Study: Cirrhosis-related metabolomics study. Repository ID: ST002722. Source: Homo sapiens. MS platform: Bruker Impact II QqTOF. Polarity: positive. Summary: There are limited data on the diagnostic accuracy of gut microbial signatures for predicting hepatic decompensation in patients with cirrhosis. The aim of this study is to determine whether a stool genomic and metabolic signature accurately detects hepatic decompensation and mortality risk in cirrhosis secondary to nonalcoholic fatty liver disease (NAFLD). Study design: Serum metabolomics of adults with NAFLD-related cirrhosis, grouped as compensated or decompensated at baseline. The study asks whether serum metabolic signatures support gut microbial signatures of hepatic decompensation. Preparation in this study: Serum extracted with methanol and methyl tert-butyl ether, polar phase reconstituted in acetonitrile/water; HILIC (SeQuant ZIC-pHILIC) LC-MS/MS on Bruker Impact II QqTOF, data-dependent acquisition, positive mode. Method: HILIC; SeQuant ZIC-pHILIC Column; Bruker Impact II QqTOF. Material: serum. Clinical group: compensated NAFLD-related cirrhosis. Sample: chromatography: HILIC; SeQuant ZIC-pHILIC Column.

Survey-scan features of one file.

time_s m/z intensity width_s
737 311.200 5.1e2 3
739 116.986 4.5e2 19
742 159.050 6.3e2 25
742 298.051 4.7e2 2
742 247.209 4.1e2 11
743 311.202 4.9e2 4
744 125.071 4.9e2 8
744 333.128 8.3e2 37
745 83.022 1.5e3 31
746 108.056 1.6e3 48
746 116.071 5.0e2 7
748 158.997 5.1e2 7
749 119.090 3.8e2 10
752 125.071 4.5e2 7
757 200.041 9.7e2 29
757 179.062 4.6e2 4
757 119.089 4.5e2 5
759 175.027 8.2e2 38
759 116.986 4.7e2 6
759 111.075 4.9e2 4
760 332.138 5.8e2 7
762 130.050 1.0e3 8
762 496.338 7.9e2 14
764 247.210 4.9e2 16
764 212.095 9.3e2 15
767 311.199 2.1e3 17
767 116.002 1.1e3 8
767 650.502 8.5e2 8
767 597.958 6.3e2 10
767 593.004 2.3e3 8
767 707.999 1.8e3 8
767 248.021 1.6e3 8
767 478.010 1.4e3 10
767 135.024 1.3e3 9
767 822.994 1.2e3 5
767 937.984 1.0e3 8
767 363.017 7.9e2 6
767 120.956 7.1e2 8
767 482.967 5.1e2 6
770 295.170 1.3e3 13
